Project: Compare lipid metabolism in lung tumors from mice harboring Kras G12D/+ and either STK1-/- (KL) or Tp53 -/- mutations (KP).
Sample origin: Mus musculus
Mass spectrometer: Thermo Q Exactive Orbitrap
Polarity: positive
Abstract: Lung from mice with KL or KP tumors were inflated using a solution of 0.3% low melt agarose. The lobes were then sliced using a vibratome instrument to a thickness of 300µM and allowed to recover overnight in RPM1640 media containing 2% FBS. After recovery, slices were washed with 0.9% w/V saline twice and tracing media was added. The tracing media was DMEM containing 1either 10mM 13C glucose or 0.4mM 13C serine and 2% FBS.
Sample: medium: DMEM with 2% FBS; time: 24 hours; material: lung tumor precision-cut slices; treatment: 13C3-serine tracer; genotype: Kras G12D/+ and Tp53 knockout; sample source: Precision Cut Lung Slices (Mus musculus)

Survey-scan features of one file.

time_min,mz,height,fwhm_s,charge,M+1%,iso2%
14.61,855.664,1.4e6,11,-,-,-
14.61,980.766,8.6e5,14,-,-,-
14.62,746.569,8.5e5,7,-,-,-
14.62,740.522,6.3e5,24,-,-,-
14.63,629.550,5.3e6,6,1,40,-
14.63,632.569,1.9e6,19,-,-,-
14.63,652.535,7.8e5,6,-,-,-
14.64,658.610,2.7e6,6,1,50,-
14.64,855.730,2.7e6,17,-,-,-
14.64,916.677,1.1e6,8,1,66,-
14.64,752.712,6.4e5,17,-,-,-
14.64,655.566,2.6e6,14,1,41,-
14.64,677.547,1.1e6,5,1,61,-
14.64,978.820,1.0e6,21,-,-,-
14.65,954.846,6.6e6,27,-,-,-
14.65,651.532,1.5e6,7,-,-,-
14.65,1008.877,1.2e6,24,-,-,-
14.65,794.650,1.2e6,7,1,58,-
14.65,977.756,9.3e5,16,1,94,-
14.66,999.811,3.4e6,16,-,-,-
14.66,660.614,8.3e5,16,1,50,-
14.66,960.867,7.2e5,22,-,-,-
14.67,996.801,2.9e6,16,1,78,-
14.67,856.734,1.4e6,14,-,-,-
14.68,961.898,3.6e6,38,-,-,-
14.68,938.848,7.2e5,31,-,-,-
14.68,854.757,6.4e5,39,-,-,-
14.69,996.713,7.7e5,10,-,-,-
14.69,957.789,7.6e5,23,-,-,-
14.70,1004.863,1.8e6,28,-,-,-
14.71,1000.814,2.3e6,16,1,49,-
14.71,754.691,9.5e5,11,-,-,-
14.71,644.634,5.9e6,7,1,47,13
14.71,666.603,3.8e6,11,1,41,11
14.71,832.679,1.2e6,9,1,57,-
14.71,892.677,1.1e6,21,1,52,-
14.71,684.626,8.2e5,7,1,47,-
14.72,936.838,2.8e6,23,1,62,-
14.72,958.859,2.6e6,23,-,-,-
14.72,920.752,2.2e6,11,-,-,-
14.72,1007.876,1.8e6,27,-,-,-
14.72,995.709,1.3e6,9,-,-,-
14.72,816.649,1.1e6,7,1,61,-
14.72,949.885,9.3e5,26,-,-,-
14.72,921.693,7.5e5,17,1,79,-
14.72,1464.990,7.3e5,5,1,79,-
14.72,547.472,7.0e5,10,-,-,-
14.72,967.886,7.0e5,26,-,-,-
14.72,574.491,6.3e5,7,-,-,-
14.73,947.879,3.7e6,22,-,-,-
14.73,622.576,1.3e6,13,1,43,-
14.73,1416.981,1.1e6,9,1,30,-
14.73,1420.933,8.4e5,8,1,48,-
14.73,1023.820,8.4e5,36,-,-,-
14.74,786.637,8.3e5,9,1,55,-
14.75,1414.975,2.5e6,9,-,-,-
14.75,886.822,2.4e6,31,-,-,-
14.75,1397.948,1.8e6,9,1,92,-
14.75,921.755,1.2e6,12,-,-,-
14.75,828.730,1.0e6,5,-,-,-
14.76,1005.867,1.6e6,21,-,-,-
14.77,704.581,1.3e6,8,1,49,-
14.77,847.678,8.7e5,12,1,69,-
14.77,931.805,8.6e5,17,-,-,-
14.77,953.757,7.5e5,21,-,-,-
14.78,948.882,2.4e6,20,-,-,-
14.78,1415.978,2.1e6,9,-,-,-
14.79,903.741,6.4e6,16,-,-,-
14.79,648.592,6.3e6,6,1,45,9
14.79,906.750,5.1e6,18,1,59,24
14.79,631.566,4.2e6,19,-,-,-
14.79,919.716,1.7e6,15,-,-,-
14.79,940.807,1.1e6,14,-,-,-
14.79,813.801,9.7e5,23,1,70,-
14.79,943.816,9.5e5,17,-,-,-
14.79,1419.930,8.7e5,9,-,-,-
14.80,1498.409,1.5e6,16,-,-,-
14.80,923.728,9.4e5,24,-,-,-
14.81,589.555,1.8e6,13,1,38,-
14.81,674.608,1.4e6,11,1,49,-
14.81,608.569,1.1e6,16,-,-,-
14.81,653.548,7.4e5,5,1,50,-
14.82,810.791,3.1e6,23,1,55,18
14.82,828.684,1.7e6,10,-,-,-
14.83,624.592,4.8e6,9,1,46,-
14.83,1501.409,2.4e6,13,-,-,-
14.83,854.723,1.8e6,23,-,-,-
14.83,679.668,1.6e6,5,-,-,-
14.84,1499.410,2.4e6,15,-,-,-
14.84,878.685,8.8e5,7,-,-,-
14.85,678.665,4.6e6,6,-,-,-
14.85,660.665,2.9e6,6,1,51,-
14.85,607.566,2.5e6,18,-,-,-
14.85,1502.408,1.6e6,16,-,-,-
14.86,680.582,3.6e6,7,1,50,14
14.86,1500.410,2.5e6,16,-,-,-
14.86,853.747,1.7e6,16,-,-,-
14.86,540.534,7.7e5,20,-,-,-
14.86,551.540,6.5e5,6,-,-,-
14.86,879.688,6.3e5,7,-,-,-
14.87,980.278,3.1e6,6,1,93,71
14.87,935.789,1.4e6,18,-,-,-
14.87,858.694,1.2e6,15,-,-,-
14.87,829.688,9.3e5,12,-,-,-
14.87,1702.432,7.0e5,5,1,124,66
14.87,855.667,6.3e5,4,-,-,-
14.88,821.663,2.4e6,10,1,59,20
14.88,850.848,7.9e5,10,-,-,-
14.89,861.773,4.9e6,19,1,42,-
14.89,847.837,2.1e6,16,1,47,-
14.89,678.677,1.3e6,4,1,59,-
14.89,1503.407,1.1e6,15,1,63,-
14.89,523.472,8.4e5,18,-,-,-
14.89,662.671,6.7e5,5,-,-,-
14.90,843.823,1.9e6,16,1,75,108
14.90,859.697,8.3e5,15,-,-,-
14.90,550.491,7.9e5,14,-,-,-
14.90,936.792,7.6e5,3,-,-,-
14.90,553.501,7.0e5,18,-,-,-
14.91,836.801,4.4e6,18,-,-,-
14.91,852.744,2.3e6,17,-,-,-
14.91,801.684,1.1e6,7,1,58,-
14.91,834.794,5.1e6,18,-,-,-
14.91,830.780,4.1e6,17,-,-,-
14.91,692.618,1.4e6,9,-,-,-
14.91,526.482,6.5e5,15,-,-,-
14.92,890.724,4.8e6,11,1,68,-
14.92,849.844,1.7e6,15,-,-,-
14.92,878.790,1.5e6,16,1,68,35
14.92,1006.878,1.5e6,36,-,-,-
14.92,846.834,1.5e6,15,-,-,-
14.92,851.850,1.1e6,16,1,53,-
14.92,804.685,1.1e6,9,-,-,-
14.92,883.808,1.0e6,13,-,-,-
14.93,837.804,6.1e6,17,1,54,59
14.93,841.817,2.3e6,17,1,59,-
14.93,934.785,2.2e6,21,-,-,-
14.93,693.622,1.2e6,7,-,-,-
14.93,866.743,1.1e6,3,1,63,-
14.93,855.776,1.0e6,9,-,-,-
14.93,878.760,9.2e5,12,-,-,-
14.94,552.497,2.0e6,16,-,-,-
14.94,914.799,1.0e6,10,-,-,-
14.94,1633.496,7.5e5,13,1,77,-
14.94,1032.819,7.4e5,7,-,-,-
14.95,551.503,2.2e6,40,1,32,-
14.95,657.581,8.6e5,18,-,-,-
14.96,835.797,7.4e6,18,-,-,-
14.96,831.784,7.1e6,18,1,67,-
14.96,573.487,4.3e6,7,1,40,7
14.96,928.774,2.1e6,14,1,52,-
14.96,1022.817,1.2e6,37,-,-,-
14.96,1076.916,1.1e6,24,1,50,-
14.96,971.773,9.6e5,16,-,-,-
14.96,688.660,9.1e5,6,1,43,-
14.96,870.736,6.6e5,19,-,-,-
14.96,766.634,6.3e5,7,-,-,-
14.97,638.644,6.8e6,6,-,-,-
14.97,1423.964,6.2e6,7,1,91,46
14.97,829.777,6.0e6,17,-,-,-
14.97,1445.946,2.5e6,7,1,95,53
14.97,600.506,2.2e6,8,1,16,-
14.97,937.795,2.0e6,23,1,67,35
14.97,833.738,1.5e6,7,1,30,-
14.97,881.800,9.1e5,11,1,58,-
14.97,885.814,8.4e5,15,-,-,-
14.97,853.857,6.3e5,13,-,-,-
14.98,639.648,5.0e6,6,-,-,-
14.98,830.699,2.4e6,9,1,50,-
14.98,998.817,1.4e6,15,-,-,-
14.98,994.770,9.7e5,35,-,-,-
14.98,580.528,7.1e5,13,-,-,-
14.98,1630.484,6.9e5,13,1,95,69
14.98,856.778,6.8e5,16,-,-,-
14.98,640.651,3.7e6,6,1,35,-
14.98,1075.913,1.6e6,18,-,-,-
14.98,806.688,7.6e5,9,-,-,-
14.99,599.503,4.5e6,9,-,-,-
14.99,879.763,7.0e5,9,-,-,-
15.01,941.801,1.2e6,14,-,-,-
15.01,895.749,1.1e6,12,-,-,-
15.01,872.682,7.2e5,5,-,-,-
15.02,683.674,7.7e5,6,-,-,-
15.03,924.863,8.5e5,16,-,-,-
15.04,929.792,1.3e6,12,1,81,-
15.04,682.670,1.1e6,7,-,-,-
15.04,871.678,9.8e5,15,-,-,-
15.04,798.712,6.3e5,14,-,-,-
15.05,865.713,4.9e6,8,-,-,-
15.05,917.699,2.1e6,21,1,66,-
15.05,1515.006,7.4e5,6,1,111,-
15.05,921.853,1.8e6,17,-,-,-
15.05,917.839,1.8e6,19,-,-,-
15.05,923.860,1.3e6,17,-,-,-
15.05,706.597,1.2e6,5,-,-,-
15.05,925.866,9.9e5,21,1,49,58
15.05,1497.979,6.8e5,6,1,89,-
15.05,995.773,6.7e5,14,-,-,-
15.06,901.726,6.0e6,21,1,60,-
15.06,914.829,2.7e6,17,-,-,-
